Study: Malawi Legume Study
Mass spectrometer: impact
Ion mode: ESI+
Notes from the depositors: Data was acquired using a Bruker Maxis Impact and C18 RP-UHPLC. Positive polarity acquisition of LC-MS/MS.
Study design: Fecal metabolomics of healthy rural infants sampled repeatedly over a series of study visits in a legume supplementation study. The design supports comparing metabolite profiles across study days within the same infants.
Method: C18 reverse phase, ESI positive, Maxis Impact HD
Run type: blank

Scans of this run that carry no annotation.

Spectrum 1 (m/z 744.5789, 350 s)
vs (over 60%) at m/z 184.0741.
m (5 to 25%) at m/z 184.0281 185.0712 339.2853 603.5373 742.5796 744.5818.
w (up to 5%) at m/z 131.0735 265.0478 279.2569 340.2276 373.2213 535.5059 604.5383 681.1612 690.6303 697.0146 724.6703 740.5231 741.0405 742.0464 742.3849.

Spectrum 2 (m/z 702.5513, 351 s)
vs (over 60%) at m/z 184.0733.
m (5 to 25%) at m/z 125.0012 185.0754 339.2920 364.2514 702.5467.
w (up to 5%) at m/z 81.0701 149.1240 248.0327 279.2836 294.9479 311.2576 337.2726 340.2918 390.2814 456.8989 464.3130 541.3633 561.5127 562.5974 644.0079 644.0610.

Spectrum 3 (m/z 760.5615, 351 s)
vs (over 60%) at m/z 184.0735.
m (5 to 25%) at m/z 185.0753 758.5733.
w (up to 5%) at m/z 86.0959 125.0020.

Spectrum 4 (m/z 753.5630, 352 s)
vs (over 60%) at m/z 184.0736.
m (5 to 25%) at m/z 83.0899 124.9972 361.2743 362.2745 363.2856 378.7553 389.2845 392.2958 612.5435 613.5240 622.0386 670.8843 753.5656.
w (up to 5%) at m/z 130.0519 177.1265 288.2402 298.1512 337.2744 367.8757 427.1940 551.7280.

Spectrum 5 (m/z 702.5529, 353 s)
vs (over 60%) at m/z 184.0744.
m (5 to 25%) at m/z 339.2895 340.2912 364.2606 644.0101.
w (up to 5%) at m/z 79.0560 105.1103 125.0016 279.2676 558.8654 563.5135 619.7648 645.0240 702.5468.

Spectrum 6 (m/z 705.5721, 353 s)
vs (over 60%) at m/z 184.0734.
m (5 to 25%) at m/z 185.0775 339.2882 644.0094 702.5476 703.5732.
w (up to 5%) at m/z 85.1046 279.2646 339.2476 340.2811 364.2612 478.3272 561.5316 624.9945 681.8196.

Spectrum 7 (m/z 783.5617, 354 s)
vs (over 60%) at m/z 184.0733.
w (up to 5%) at m/z 125.0003 185.0772 780.5439.

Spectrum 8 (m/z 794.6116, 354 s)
vs (over 60%) at m/z 184.0746.
m (5 to 25%) at m/z 124.9993 185.0694 188.1465 267.9481 380.0383 413.7767 455.9447 513.9594 523.4484 534.9374 624.6885 790.6029 792.5836 794.6110.
w (up to 5%) at m/z 86.0975 124.9690 358.1691 544.8544 611.8434 712.8384 731.4761.

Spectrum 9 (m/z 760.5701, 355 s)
vs (over 60%) at m/z 184.0735.
m (5 to 25%) at m/z 185.0757 758.5713.
w (up to 5%) at m/z 86.0977 124.9996.

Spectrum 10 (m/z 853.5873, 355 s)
vs (over 60%) at m/z 853.5852.
m (5 to 25%) at m/z 280.2600 334.0748 352.0323 366.1423 497.2288 516.3190 694.2297 738.0786 773.2691 815.0880 851.5121.
w (up to 5%) at m/z 231.0597 358.1669 451.7476 478.3273 480.1611 525.5807 752.3217 765.4954 831.1530 840.8748.

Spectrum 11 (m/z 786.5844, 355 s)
vs (over 60%) at m/z 184.0737.
m (5 to 25%) at m/z 185.0751 784.5811.
w (up to 5%) at m/z 125.0007 783.5701.

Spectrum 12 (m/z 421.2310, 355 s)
vs (over 60%) at m/z 421.2314.
m (5 to 25%) at m/z 146.9839 184.0688 187.9287 205.0552 221.0520 237.0595 239.2391 266.0359 321.1473 322.3293 339.2172 340.2301 355.1900 357.2273 380.4415 399.7432 399.8997 409.4968.
w (up to 5%) at m/z 203.0372 314.1827 320.1521.

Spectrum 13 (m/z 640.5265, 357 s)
vs (over 60%) at m/z 399.2502.
m (5 to 25%) at m/z 81.0336 101.0956 133.1053 134.9241 147.0773 155.1212 184.9485 199.0731 229.1254 242.2891 243.2856 246.2419 293.2115 354.6744 400.2419 454.7565 482.2871 571.8672 602.0103 637.3304 638.3688.

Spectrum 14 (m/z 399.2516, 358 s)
vs (over 60%) at m/z 299.1614 399.2466.
s (25 to 60%) at m/z 101.0978 199.0716 337.2062 339.2228 357.2300.
m (5 to 25%) at m/z 115.9615 124.9954 227.0620 240.1027 267.9489 282.0956 300.1581 311.1944 315.9823 325.1802 331.2190 340.2242 380.2448 387.0038 387.3902.

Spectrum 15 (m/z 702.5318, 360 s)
vs (over 60%) at m/z 184.0734.
m (5 to 25%) at m/z 125.0001 185.0811 339.2873 561.5249.
w (up to 5%) at m/z 81.0707 86.0963 279.2649 337.2702 340.2984 364.2535 562.5263 563.5389 644.0313 689.1742.

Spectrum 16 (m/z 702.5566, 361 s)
vs (over 60%) at m/z 184.0732.
m (5 to 25%) at m/z 125.0003 339.2894 364.2621 561.5188.
w (up to 5%) at m/z 93.0696 109.1010 149.1310 155.0144 164.1544 185.0761 266.2827 337.1044 340.2879 562.5217 644.0118 700.9206.

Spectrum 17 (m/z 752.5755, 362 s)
vs (over 60%) at m/z 184.0725.
s (25 to 60%) at m/z 361.2748 363.2829 613.5553.
m (5 to 25%) at m/z 81.0692 104.1072 161.1375 203.1523 203.1787 297.7061 307.2963 327.2216 364.2585 392.2921 392.3236 478.3315 484.2784 552.5063 611.4844 611.5303 727.9938 750.5760.

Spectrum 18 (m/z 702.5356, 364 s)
vs (over 60%) at m/z 184.0733.
m (5 to 25%) at m/z 125.0008 339.2888 340.2934 364.2604 563.5259 702.5412.
w (up to 5%) at m/z 97.0669 183.9779 185.0817 271.9677 279.2692 337.2704 338.0999 339.2156 460.2775 462.3033 561.5320 562.5330 609.2059 644.0125 645.0232.

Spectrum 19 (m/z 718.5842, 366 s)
vs (over 60%) at m/z 184.0734.
s (25 to 60%) at m/z 718.5759.
m (5 to 25%) at m/z 125.0008 577.5256.
w (up to 5%) at m/z 127.1464 149.1339 184.0418 185.0768 345.2079 421.3227 578.5239 669.9449.

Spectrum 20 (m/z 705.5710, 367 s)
vs (over 60%) at m/z 184.0734.
m (5 to 25%) at m/z 124.9992 185.0773 339.2888 364.2637 561.5275 703.5717.
w (up to 5%) at m/z 121.1029 308.2944 562.5234 702.5453.

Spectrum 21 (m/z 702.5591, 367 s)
vs (over 60%) at m/z 184.0742.
m (5 to 25%) at m/z 339.2887 340.2985 364.2615.
w (up to 5%) at m/z 124.9987 185.0765 186.0848 265.2515 308.2862 365.2710 561.5256 562.5187 563.5437 643.9940.

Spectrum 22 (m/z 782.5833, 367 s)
vs (over 60%) at m/z 184.0734.
w (up to 5%) at m/z 124.9994 146.9835 185.0784 599.5033 723.4940 778.5751 780.5535.

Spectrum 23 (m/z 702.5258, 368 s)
vs (over 60%) at m/z 184.0736.
m (5 to 25%) at m/z 339.2912 364.2656.
w (up to 5%) at m/z 125.0016 185.0775 266.2845 337.2820 561.5226 562.5355 563.5369 643.9927.

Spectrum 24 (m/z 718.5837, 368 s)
vs (over 60%) at m/z 184.0732.
s (25 to 60%) at m/z 718.5735.
m (5 to 25%) at m/z 185.0744 577.5170.
w (up to 5%) at m/z 117.0877 123.0771 186.0786 277.1729 282.2841 427.7476 509.2991 578.5129 677.3252 684.0059 716.5789.

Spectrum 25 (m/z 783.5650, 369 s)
vs (over 60%) at m/z 184.0731.
w (up to 5%) at m/z 86.0990 146.9834 185.0764 723.4943 780.5543 783.5737.

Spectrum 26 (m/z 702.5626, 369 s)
vs (over 60%) at m/z 184.0731.
m (5 to 25%) at m/z 339.2918.
w (up to 5%) at m/z 185.0789 337.2743 340.2966 364.2583 561.5273 644.0140.

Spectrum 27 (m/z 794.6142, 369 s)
vs (over 60%) at m/z 184.0726.
s (25 to 60%) at m/z 794.6039.
m (5 to 25%) at m/z 185.0807 734.5425 792.5090 792.5744.
w (up to 5%) at m/z 85.1055 86.0947 166.0709 184.2287 313.2097 400.2688 458.7405 478.2668 478.3334 481.3070 536.4991 536.5423 587.1227 653.5524 656.9524 734.2368.

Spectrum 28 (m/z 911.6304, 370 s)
vs (over 60%) at m/z 911.6271.
m (5 to 25%) at m/z 163.0157 184.0767 229.1176 265.2327 283.0215 304.8674 331.1265 386.8244 392.4560 393.2825 398.7644 399.7125 419.2241 503.2111 509.4912 577.5166 606.2165 641.1080 647.5189 725.2282 768.0952.

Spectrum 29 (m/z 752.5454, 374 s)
vs (over 60%) at m/z 184.0725.
s (25 to 60%) at m/z 361.2757 392.2930 611.5402.
m (5 to 25%) at m/z 119.0889 132.0822 146.9801 337.2018 362.2721 389.3037 478.2037 574.4764 590.0914 609.5305 609.6786 610.5354 612.5465 613.5635 614.5659 699.8585 734.8351 750.5449.

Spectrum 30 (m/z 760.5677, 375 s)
vs (over 60%) at m/z 184.0736.
m (5 to 25%) at m/z 185.0770 758.5710.
w (up to 5%) at m/z 125.0009.

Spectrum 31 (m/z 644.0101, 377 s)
vs (over 60%) at m/z 644.0025.
m (5 to 25%) at m/z 162.9229 228.9860 240.0374 331.2268 336.9221 352.1734 399.7774 402.9799 458.9019 475.2162 482.8116 495.2038 501.3676 536.0283 538.9780 552.1291 604.4964 620.3189.
w (up to 5%) at m/z 245.0378 411.9868 612.0743.

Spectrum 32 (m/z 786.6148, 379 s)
vs (over 60%) at m/z 184.0735.
m (5 to 25%) at m/z 185.0772 784.5805.
w (up to 5%) at m/z 124.9990 782.5667.

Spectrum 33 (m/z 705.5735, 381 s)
vs (over 60%) at m/z 184.0733.
s (25 to 60%) at m/z 703.5729.
m (5 to 25%) at m/z 185.0725 339.2894 364.2609 561.5249 702.5463.
w (up to 5%) at m/z 125.0001 266.2914 279.2652 340.2935 562.5235 644.0037.

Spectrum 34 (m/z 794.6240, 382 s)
vs (over 60%) at m/z 184.0739.
m (5 to 25%) at m/z 792.5575.
w (up to 5%) at m/z 123.1140 125.0008 185.0754 204.0889 207.1225 209.0331 362.7666 400.7725 440.7323 478.2937 478.3323 504.3337 606.5516 780.6027 782.5635 790.5632 790.6187 791.5197 791.5745 792.5131.

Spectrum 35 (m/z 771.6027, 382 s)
vs (over 60%) at m/z 184.0731.
m (5 to 25%) at m/z 125.0017 185.0725 627.5383 628.5417 768.5974 769.5928.
w (up to 5%) at m/z 98.9874 146.9816 163.1495 203.1864 214.0851 271.1515 310.3094 337.2708 478.3337 596.5315 627.4843 630.5546 731.5125 767.5758 769.4721.

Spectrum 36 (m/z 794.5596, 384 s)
vs (over 60%) at m/z 184.0732.
m (5 to 25%) at m/z 146.9850 185.0833 790.5806 791.5754 792.5758.
w (up to 5%) at m/z 86.0965 91.0522 125.0014 182.1706 186.0787 316.9857 408.2796 445.2612 479.3401 493.2438 504.3529 599.5004 653.5469 741.5864 747.2150 756.4838.

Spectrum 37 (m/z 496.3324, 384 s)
vs (over 60%) at m/z 496.3333.
s (25 to 60%) at m/z 184.0730 313.2753.
m (5 to 25%) at m/z 106.0576 125.0116 167.1088 186.1227 197.0121 235.1045 240.9083 279.1834 322.2107 337.2014 338.1092 345.9500 371.2733 393.2571 423.4774 476.4749 479.2808 480.2968 494.8275.

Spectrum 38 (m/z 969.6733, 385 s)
vs (over 60%) at m/z 969.6687.
m (5 to 25%) at m/z 183.0092 184.0733 197.0076 420.7715 431.7236 504.3246 540.9288 599.4958 624.0384 625.5250 626.7966 628.6150 660.2014 723.0726 782.5734 794.5928 811.0383 845.5633 898.4965 899.7781 966.7408.

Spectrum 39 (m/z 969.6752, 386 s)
vs (over 60%) at m/z 969.6805.
m (5 to 25%) at m/z 181.0226 305.2877 423.7677 478.3271 490.0491 504.3141 504.3521 549.1719 554.7651 566.3210 589.3051 638.1573 655.1445 782.5411 783.5607 792.5643 796.5236 864.0850 864.3416 938.1964 966.8879.

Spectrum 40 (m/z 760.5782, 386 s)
vs (over 60%) at m/z 184.0737.
s (25 to 60%) at m/z 760.5873.
m (5 to 25%) at m/z 758.5726.
w (up to 5%) at m/z 125.0006 185.0766.

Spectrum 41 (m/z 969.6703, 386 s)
vs (over 60%) at m/z 969.6677.
m (5 to 25%) at m/z 146.9821 147.1144 181.0241 195.0035 274.0608 305.9131 331.2114 341.1132 345.2444 435.2070 460.2802 488.2021 504.3331 619.1237 621.2666 631.0079 658.4126 715.8098 788.5787 800.5483 967.5075.

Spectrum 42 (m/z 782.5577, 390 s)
vs (over 60%) at m/z 184.0736.
m (5 to 25%) at m/z 185.0773 780.5550 782.5675.
w (up to 5%) at m/z 125.0019 146.9826 577.5255 723.4921 779.5510.

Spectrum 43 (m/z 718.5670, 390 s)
vs (over 60%) at m/z 184.0733.
m (5 to 25%) at m/z 185.0755 718.5753.
w (up to 5%) at m/z 125.0017 478.3292 577.5158 578.5188 579.5358.

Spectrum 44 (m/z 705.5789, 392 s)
vs (over 60%) at m/z 184.0737.
m (5 to 25%) at m/z 185.0777 339.2875 561.5258 703.5739 705.5858.
w (up to 5%) at m/z 124.9990 340.2956 364.2617 462.2966 702.5492.

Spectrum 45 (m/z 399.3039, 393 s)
vs (over 60%) at m/z 337.2058 339.2157.
s (25 to 60%) at m/z 86.0971 163.0161 184.0761 299.1676 311.1866 319.1900 338.2095 340.2191.
m (5 to 25%) at m/z 115.9573 177.0221 202.9686 212.9455 313.2089 332.0909 332.2137 357.2350 363.1044 378.0090 378.7613 397.1873.

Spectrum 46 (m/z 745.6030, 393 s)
vs (over 60%) at m/z 184.0736.
m (5 to 25%) at m/z 125.0018 603.5380 745.5977.
w (up to 5%) at m/z 185.0759 604.5327.

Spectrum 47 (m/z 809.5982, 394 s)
vs (over 60%) at m/z 184.0739.
m (5 to 25%) at m/z 86.0988 146.9821 478.3444 625.5068 747.4910 749.5195 750.5102 806.5770 809.5956.
w (up to 5%) at m/z 163.0158 164.9932 449.9843 464.3806 484.3490 554.3535 604.5463 623.5094 645.7064 746.5212 750.5743 757.5526.

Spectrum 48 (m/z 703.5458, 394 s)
vs (over 60%) at m/z 184.0736.
m (5 to 25%) at m/z 125.0001 339.2900 364.2627 561.5200.
w (up to 5%) at m/z 109.1041 185.0764 337.2774 340.2943.

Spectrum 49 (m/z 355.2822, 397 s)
vs (over 60%) at m/z 355.2833.
s (25 to 60%) at m/z 184.0751.
m (5 to 25%) at m/z 81.0749 84.0830 95.0169 95.0878 109.0999 113.0799 191.0586 234.1895 331.3000.
w (up to 5%) at m/z 75.0284 77.0078 85.1022 101.0423 264.2399 313.2928 317.1781 331.7372 340.3568 349.2975 353.0918.

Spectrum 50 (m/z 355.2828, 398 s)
vs (over 60%) at m/z 355.2807.
m (5 to 25%) at m/z 184.0728 203.1566 293.2344 331.3250 338.3602 339.3541.
w (up to 5%) at m/z 118.0547 131.0891 165.0513 185.0650 239.2382 240.2406 312.1927 313.2866 314.1472 331.0746 331.3035 344.7911 353.2611 353.7516.

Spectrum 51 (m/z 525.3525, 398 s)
vs (over 60%) at m/z 341.3055 525.3549.
s (25 to 60%) at m/z 339.2898 342.3072.
m (5 to 25%) at m/z 79.0555 88.0414 123.1159 156.0096 175.1322 184.0739 186.1184 215.1457 260.0609 337.1943 339.2522 340.2923 345.1999 354.2988 372.2822 421.2715 508.3088 523.3925.

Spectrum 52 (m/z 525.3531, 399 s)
vs (over 60%) at m/z 525.3494.
s (25 to 60%) at m/z 339.2910 341.3083.
m (5 to 25%) at m/z 98.9882 106.0499 155.0110 200.9214 308.2915 327.2057 337.2101 340.2995 342.3264 348.9714 393.7783 421.2737 505.4122 508.3036 509.4146.
w (up to 5%) at m/z 135.1149 250.0565 306.2859 344.3090.

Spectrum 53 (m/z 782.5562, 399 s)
vs (over 60%) at m/z 184.0737.
m (5 to 25%) at m/z 146.9828.
w (up to 5%) at m/z 86.0977 125.0005 185.0766 599.5012 780.5538.

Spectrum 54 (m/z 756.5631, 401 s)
vs (over 60%) at m/z 184.0738.
w (up to 5%) at m/z 124.9995 185.0767 756.5550.

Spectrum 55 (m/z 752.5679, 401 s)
vs (over 60%) at m/z 184.0749.
s (25 to 60%) at m/z 361.2747 392.2943 611.5436 752.5586.
m (5 to 25%) at m/z 81.0688 131.0845 146.9811 173.1348 184.0514 269.2279 362.2491 362.2782 363.2843 364.2643 389.3022 512.3093 570.5289 609.5219 612.5472 613.5526 750.5413.

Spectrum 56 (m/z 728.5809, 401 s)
vs (over 60%) at m/z 184.0743.
m (5 to 25%) at m/z 125.0014 337.2775 339.2891 363.2857 585.5247 726.5461.
w (up to 5%) at m/z 146.9895 184.0483 203.1764 247.2433 339.2178 340.2982 364.2578 390.2813 392.2844 462.2865 544.5026 587.5412 588.5421 668.4970 725.5225.

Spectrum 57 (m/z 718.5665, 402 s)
vs (over 60%) at m/z 184.0735.
s (25 to 60%) at m/z 718.5761.
m (5 to 25%) at m/z 577.5115.
w (up to 5%) at m/z 125.0015 185.0761 578.5385 716.5651.

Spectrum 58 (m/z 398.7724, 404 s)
vs (over 60%) at m/z 339.2215 357.2328.
s (25 to 60%) at m/z 86.0960 125.0029 321.2095 331.2155 337.2089 358.2313 367.0150.
m (5 to 25%) at m/z 139.0519 180.9438 181.0255 181.0567 184.0725 191.0438 312.2027 313.2048 322.2168 330.0433 339.0991 380.2476 381.2721.

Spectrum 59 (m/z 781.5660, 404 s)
vs (over 60%) at m/z 184.0735.
w (up to 5%) at m/z 86.0961 125.0008 146.9816 185.0756 599.5043 637.5595 723.4956 781.5637.

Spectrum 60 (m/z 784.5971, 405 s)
vs (over 60%) at m/z 184.0733.
m (5 to 25%) at m/z 185.0772 782.5693 784.5862.
w (up to 5%) at m/z 125.0008 146.9813 723.4926 781.5631.

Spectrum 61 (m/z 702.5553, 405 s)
vs (over 60%) at m/z 184.0734.
m (5 to 25%) at m/z 185.0761 339.2911 364.2626 561.5258.
w (up to 5%) at m/z 125.0013 339.2553 340.2917 341.2962 462.3017 562.5383.

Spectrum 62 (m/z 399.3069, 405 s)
vs (over 60%) at m/z 339.2233 399.3076.
s (25 to 60%) at m/z 337.1979 357.2329.
m (5 to 25%) at m/z 86.0948 129.0880 138.1365 154.9379 159.0533 266.7903 274.9413 281.1604 316.9771 321.1857 321.2251 323.7903 331.2171 332.2133 340.2220 355.2189 366.9990 378.0010.

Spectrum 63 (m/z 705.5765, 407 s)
vs (over 60%) at m/z 184.0738.
m (5 to 25%) at m/z 125.0019 185.0770 339.2881 703.5660.
w (up to 5%) at m/z 265.2526 340.2953 364.2588 561.5276 702.5386.
